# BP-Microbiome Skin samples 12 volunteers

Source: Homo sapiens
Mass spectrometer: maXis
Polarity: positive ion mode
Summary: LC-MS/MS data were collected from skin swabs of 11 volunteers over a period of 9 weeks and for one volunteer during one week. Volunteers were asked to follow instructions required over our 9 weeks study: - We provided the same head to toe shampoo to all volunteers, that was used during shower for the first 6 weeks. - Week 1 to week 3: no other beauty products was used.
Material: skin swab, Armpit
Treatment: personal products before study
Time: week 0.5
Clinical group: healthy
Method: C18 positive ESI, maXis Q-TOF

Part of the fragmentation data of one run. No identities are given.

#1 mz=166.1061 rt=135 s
89.059 = 62
111.044 = 68
134.039 = 100
149.093 = 61
151.012 = 87
151.095 = 57
151.827 = 26
162.140 = 18

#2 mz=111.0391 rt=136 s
79.018 = 87
99.012 = 100
100.055 = 93

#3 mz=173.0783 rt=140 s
141.082 = 35
149.013 = 36
150.012 = 36
151.937 = 33
173.076 = 100

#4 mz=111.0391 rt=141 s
90.524 = 35
98.511 = 100
99.531 = 97
100.517 = 42
102.818 = 48
108.533 = 61
108.633 = 27
109.021 = 41
111.037 = 38

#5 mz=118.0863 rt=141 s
101.100 = 16
118.087 = 100

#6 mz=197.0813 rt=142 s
94.073 = 49
115.963 = 27
135.081 = 60
151.037 = 100
179.072 = 33
179.125 = 33
180.138 = 42
181.003 = 31
197.083 = 81

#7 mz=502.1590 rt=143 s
157.029 = 4
280.978 = 24
283.114 = 44
283.154 = 24
305.090 = 22
315.836 = 34
317.073 = 36
321.079 = 21
345.023 = 32
393.220 = 13
433.232 = 27
441.137 = 28
471.103 = 19
486.129 = 28
490.267 = 24
495.165 = 36
502.157 = 100

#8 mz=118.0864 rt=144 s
80.436 = 24
118.087 = 100

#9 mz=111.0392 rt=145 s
87.007 = 52
88.022 = 100
93.048 = 39
99.011 = 95
100.029 = 50

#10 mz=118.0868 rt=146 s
117.758 = 16
117.971 = 28
118.025 = 20
118.086 = 100
118.192 = 14

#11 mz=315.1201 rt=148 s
149.060 = 100
183.079 = 31
225.160 = 23
257.252 = 22
281.177 = 22
290.988 = 31
294.304 = 24
297.677 = 21
298.899 = 20

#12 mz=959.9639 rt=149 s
249.076 = 77
314.995 = 80
405.115 = 67
423.198 = 74
428.009 = 85
489.932 = 55
746.348 = 82
750.846 = 97
764.917 = 55
783.897 = 68
785.306 = 62
791.166 = 55
801.724 = 64
845.126 = 62
861.986 = 73
878.542 = 64
957.986 = 68
959.961 = 100

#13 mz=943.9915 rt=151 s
164.077 = 9
223.098 = 7
248.906 = 8
281.141 = 11
316.005 = 15
457.036 = 10
459.052 = 9
509.103 = 8
548.725 = 7
585.178 = 10
646.944 = 8
661.164 = 9
748.006 = 7
835.830 = 8
844.803 = 10
888.184 = 8
921.871 = 10
943.991 = 100

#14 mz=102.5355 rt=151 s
85.031 = 59
88.023 = 100
97.028 = 62

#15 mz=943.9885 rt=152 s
163.070 = 18
283.155 = 30
285.111 = 11
345.189 = 14
378.074 = 14
447.137 = 20
508.892 = 14
609.151 = 13
633.870 = 15
643.193 = 16
666.804 = 14
791.200 = 13
822.630 = 12
854.910 = 15
897.231 = 14
909.162 = 16
911.405 = 15
943.986 = 100

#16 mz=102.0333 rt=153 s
79.017 = 57
84.965 = 52
88.024 = 100
97.031 = 90

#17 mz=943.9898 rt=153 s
125.033 = 20
183.101 = 9
337.287 = 20
345.947 = 12
375.046 = 10
396.915 = 14
492.933 = 22
543.059 = 16
565.972 = 8
566.351 = 9
601.847 = 15
625.096 = 13
803.409 = 16
813.708 = 15
882.057 = 11
896.141 = 14
923.036 = 9
943.987 = 100

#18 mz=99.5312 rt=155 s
98.100 = 39
99.044 = 100
99.081 = 27
99.527 = 38

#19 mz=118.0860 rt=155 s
100.023 = 20
118.086 = 100

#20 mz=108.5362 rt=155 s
87.001 = 60
97.510 = 62
98.509 = 100

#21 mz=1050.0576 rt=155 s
114.100 = 18
129.052 = 100
129.075 = 14
130.055 = 13
132.114 = 31
501.168 = 15
591.093 = 12
600.146 = 14
736.826 = 14
749.044 = 15
763.576 = 15
777.947 = 12
794.317 = 12
805.049 = 13
950.568 = 12
966.675 = 11
996.935 = 12
1026.157 = 11

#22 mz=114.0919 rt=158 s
87.026 = 45
114.090 = 100

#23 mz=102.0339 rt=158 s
91.024 = 94
97.026 = 100
99.870 = 35

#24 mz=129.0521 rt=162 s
98.517 = 48
110.022 = 15
129.052 = 100

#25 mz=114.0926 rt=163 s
113.022 = 24
113.066 = 61
114.092 = 100

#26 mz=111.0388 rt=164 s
74.978 = 52
79.018 = 100
87.005 = 84
88.022 = 60
89.933 = 21
96.008 = 72
97.030 = 67
100.033 = 59
102.032 = 65
107.857 = 32

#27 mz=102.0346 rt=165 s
79.006 = 42
88.024 = 100
97.029 = 68

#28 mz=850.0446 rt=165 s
236.956 = 23
256.965 = 20
257.992 = 21
277.149 = 20
288.117 = 28
312.010 = 21
341.028 = 28
359.946 = 25
445.020 = 31
453.968 = 23
474.930 = 21
539.188 = 24
543.953 = 45
592.258 = 21
627.987 = 24
807.993 = 100
813.872 = 25
850.046 = 36

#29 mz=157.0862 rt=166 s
102.969 = 100
111.079 = 93
115.038 = 98
118.964 = 70
128.947 = 93
129.091 = 88

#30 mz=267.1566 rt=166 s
82.941 = 31
97.063 = 30
125.062 = 24
126.100 = 30
139.052 = 24
141.106 = 28
207.103 = 9
208.168 = 39
231.169 = 29
232.134 = 19
233.119 = 24
236.277 = 4
245.144 = 33
251.242 = 20
267.153 = 100

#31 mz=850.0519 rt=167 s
177.090 = 26
217.102 = 25
236.956 = 21
249.145 = 17
442.077 = 19
515.104 = 18
605.258 = 27
664.978 = 19
675.977 = 20
692.169 = 28
705.205 = 21
710.505 = 26
807.994 = 100
808.086 = 20
809.010 = 44
809.999 = 19
845.982 = 19
850.043 = 51

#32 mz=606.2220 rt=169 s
117.086 = 63
221.071 = 47
237.983 = 62
239.103 = 51
249.104 = 56
257.089 = 39
273.070 = 37
337.038 = 54
371.194 = 50
396.828 = 43
414.087 = 38
423.059 = 49
463.172 = 51
521.000 = 44
545.275 = 39
559.173 = 38
580.896 = 51
606.228 = 100

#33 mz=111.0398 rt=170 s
91.026 = 27
99.012 = 100
99.936 = 68

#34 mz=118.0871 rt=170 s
90.950 = 20
118.085 = 100

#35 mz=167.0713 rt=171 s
83.974 = 28
84.964 = 30
105.035 = 23
123.029 = 37
124.090 = 27
131.082 = 27
136.019 = 4
145.918 = 26
151.097 = 100
162.013 = 44

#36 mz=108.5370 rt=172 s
89.509 = 57
97.512 = 48
98.510 = 100

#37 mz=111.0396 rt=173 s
79.020 = 93
87.005 = 82
96.007 = 68
97.028 = 80
99.008 = 100
108.018 = 39

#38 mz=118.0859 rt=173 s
115.081 = 18
118.086 = 100

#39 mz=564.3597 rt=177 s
133.086 = 66
197.071 = 41
205.062 = 64
270.994 = 87
291.053 = 60
301.113 = 74
302.961 = 41
353.053 = 49
388.904 = 53
395.087 = 61
429.120 = 50
445.268 = 67
467.851 = 66
505.132 = 77
523.107 = 48
527.125 = 42
547.325 = 100
547.399 = 72

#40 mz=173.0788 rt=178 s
116.053 = 30
146.070 = 35
153.968 = 37
164.046 = 21
173.076 = 100

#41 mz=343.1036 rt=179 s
113.022 = 40
161.086 = 50
171.100 = 31
181.049 = 100
182.051 = 59
189.162 = 44
241.016 = 45
247.122 = 36
267.130 = 22
288.124 = 78
293.177 = 43
299.088 = 37
302.152 = 31
309.072 = 30
325.083 = 45
327.170 = 46
339.115 = 45
343.107 = 95

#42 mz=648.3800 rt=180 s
133.088 = 47
135.077 = 52
174.080 = 35
181.046 = 38
221.166 = 42
304.129 = 35
307.121 = 62
333.080 = 35
367.058 = 40
439.069 = 41
451.131 = 47
471.056 = 37
545.745 = 38
551.939 = 53
555.087 = 40
602.950 = 36
631.353 = 59
648.377 = 100

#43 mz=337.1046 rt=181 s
98.979 = 42
128.090 = 44
208.103 = 69
277.725 = 18
279.005 = 38
282.997 = 35
283.914 = 44
297.017 = 42
328.124 = 34
335.347 = 5
337.100 = 100

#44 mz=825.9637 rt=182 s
230.897 = 19
263.911 = 21
321.931 = 19
348.882 = 21
358.889 = 27
399.959 = 19
449.178 = 23
471.919 = 20
533.080 = 21
545.944 = 21
566.980 = 19
628.755 = 19
694.949 = 22
700.984 = 19
713.094 = 25
731.139 = 20
755.085 = 22
825.967 = 100

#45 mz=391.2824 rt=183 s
120.990 = 36
149.020 = 100
159.114 = 37
181.046 = 36
223.092 = 37
262.121 = 30
279.184 = 37
298.810 = 25
324.959 = 32
326.067 = 36
329.198 = 34
330.874 = 50
339.191 = 43
343.658 = 21
351.076 = 41
356.235 = 13
366.871 = 36
389.261 = 32

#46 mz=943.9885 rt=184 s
282.088 = 24
295.093 = 14
305.145 = 16
355.118 = 20
361.084 = 17
437.230 = 12
457.993 = 18
579.254 = 17
686.329 = 23
702.990 = 13
716.149 = 13
744.086 = 16
747.528 = 16
801.838 = 19
859.951 = 20
903.405 = 13
928.202 = 18
943.993 = 100

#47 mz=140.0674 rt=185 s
82.024 = 26
84.959 = 100
95.051 = 47
96.078 = 41
102.851 = 4
102.971 = 46
113.091 = 33
113.964 = 21
114.087 = 31
116.965 = 45
140.071 = 63

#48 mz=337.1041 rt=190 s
153.049 = 37
155.935 = 41
183.104 = 24
193.090 = 53
202.913 = 31
216.976 = 21
220.118 = 55
245.138 = 40
247.138 = 17
252.924 = 32
275.233 = 39
277.185 = 43
293.126 = 38
301.172 = 31
307.027 = 34
319.173 = 36
321.318 = 25
337.100 = 100

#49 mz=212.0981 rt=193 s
107.083 = 79
109.100 = 40
123.115 = 57
152.949 = 61
167.067 = 53
167.106 = 64
173.009 = 36
175.146 = 46
181.060 = 47
183.182 = 75
190.982 = 14
193.161 = 42
194.149 = 64
195.126 = 57
207.143 = 59
212.099 = 100

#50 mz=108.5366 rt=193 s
87.003 = 43
89.506 = 45
98.013 = 100
98.511 = 89
99.541 = 10

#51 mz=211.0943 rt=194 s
87.050 = 25
109.106 = 17
125.986 = 16
131.066 = 20
133.086 = 17
134.062 = 24
139.117 = 21
175.098 = 34
182.091 = 18
192.963 = 15
195.121 = 21
196.126 = 9
209.113 = 19
211.096 = 100

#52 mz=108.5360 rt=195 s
87.004 = 36
89.261 = 15
98.012 = 45
98.511 = 100
99.485 = 37
99.515 = 38

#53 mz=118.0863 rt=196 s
94.948 = 17
118.086 = 100

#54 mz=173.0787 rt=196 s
87.046 = 29
112.857 = 64
127.075 = 46
135.961 = 50
170.048 = 34
173.077 = 100

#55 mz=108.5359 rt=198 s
81.071 = 50
90.426 = 22
90.952 = 28
98.512 = 100

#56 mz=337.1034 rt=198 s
111.044 = 21
163.929 = 8
190.033 = 18
224.942 = 22
236.271 = 4
252.896 = 15
274.033 = 21
301.165 = 19
301.220 = 18
302.166 = 9
302.197 = 6
315.080 = 22
320.118 = 12
335.333 = 15
337.107 = 100

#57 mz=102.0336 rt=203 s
81.519 = 40
88.024 = 100
88.525 = 39
99.534 = 72

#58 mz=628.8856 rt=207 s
119.060 = 46
132.989 = 51
133.084 = 39
177.112 = 53
182.059 = 37
269.149 = 46
292.949 = 45
349.179 = 46
413.234 = 53
437.018 = 39
460.156 = 37
477.151 = 40
544.051 = 39
609.298 = 37
611.361 = 43
619.893 = 39
620.374 = 41
622.344 = 100

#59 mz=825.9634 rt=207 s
196.112 = 37
215.970 = 44
260.957 = 38
263.905 = 50
266.864 = 42
306.961 = 56
307.919 = 44
321.917 = 39
341.252 = 63
357.926 = 44
379.134 = 48
421.132 = 37
439.194 = 42
492.139 = 43
671.141 = 45
822.008 = 44
823.343 = 42
825.973 = 100

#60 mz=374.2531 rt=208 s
94.942 = 23
97.065 = 22
123.049 = 18
140.066 = 18
145.053 = 20
151.120 = 23
154.128 = 16
167.144 = 40
181.086 = 17
199.173 = 25
221.048 = 21
239.125 = 26
289.928 = 17
297.159 = 16
311.210 = 20
356.250 = 18
359.243 = 24
374.249 = 100

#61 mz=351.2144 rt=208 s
90.979 = 14
101.058 = 39
124.119 = 33
130.998 = 32
137.997 = 43
168.107 = 14
213.997 = 42
254.977 = 30
294.929 = 27
296.169 = 44
322.027 = 51
325.038 = 7
333.199 = 40
337.060 = 19
349.138 = 30
349.190 = 38
351.212 = 100

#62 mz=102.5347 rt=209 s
79.018 = 72
85.031 = 45
88.021 = 100
97.032 = 62
97.931 = 14

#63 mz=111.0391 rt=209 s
79.019 = 42
88.023 = 100
99.014 = 96
100.033 = 38
100.858 = 23
108.012 = 11

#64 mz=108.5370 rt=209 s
86.005 = 100
90.873 = 29
91.087 = 18

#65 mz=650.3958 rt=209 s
177.115 = 100
181.057 = 97
195.120 = 69
200.085 = 72
218.111 = 85
250.933 = 76
271.116 = 85
301.127 = 78
371.202 = 69
395.198 = 78
525.288 = 90
621.354 = 91
633.870 = 71
641.872 = 85
642.379 = 93
644.353 = 87
644.862 = 81
650.393 = 82

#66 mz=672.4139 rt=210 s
177.130 = 30
195.122 = 34
239.057 = 36
293.132 = 35
309.113 = 33
340.052 = 31
360.204 = 43
364.871 = 40
403.149 = 29
433.203 = 28
503.097 = 32
513.873 = 30
566.285 = 35
626.887 = 35
663.881 = 34
664.266 = 35
666.260 = 39
672.409 = 100

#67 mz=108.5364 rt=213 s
88.024 = 62
98.513 = 100

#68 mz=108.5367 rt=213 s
89.006 = 48
89.070 = 4
98.014 = 100
104.925 = 20

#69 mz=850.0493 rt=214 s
219.140 = 33
243.926 = 30
246.925 = 30
266.919 = 27
319.937 = 25
327.991 = 56
435.013 = 30
441.990 = 25
506.823 = 24
523.967 = 24
649.080 = 34
675.968 = 70
685.012 = 25
757.070 = 27
807.804 = 27
807.996 = 100
823.195 = 27
850.051 = 38

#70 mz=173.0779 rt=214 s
97.063 = 16
131.932 = 44
132.982 = 36
155.132 = 29
156.035 = 27
156.962 = 41
158.085 = 21
173.078 = 100

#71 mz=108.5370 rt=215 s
87.001 = 83
89.962 = 49
96.011 = 100
100.944 = 62

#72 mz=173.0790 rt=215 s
90.905 = 50
157.114 = 50
159.209 = 22
159.968 = 43
173.078 = 100

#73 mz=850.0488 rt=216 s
129.050 = 23
189.086 = 25
207.953 = 23
243.944 = 20
268.927 = 22
357.948 = 29
358.937 = 28
381.180 = 22
391.947 = 24
414.929 = 22
431.950 = 26
451.946 = 21
563.963 = 21
667.230 = 32
755.074 = 21
805.421 = 23
807.993 = 100
850.051 = 39

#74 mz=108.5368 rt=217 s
87.003 = 86
89.960 = 95
90.947 = 100
98.012 = 73
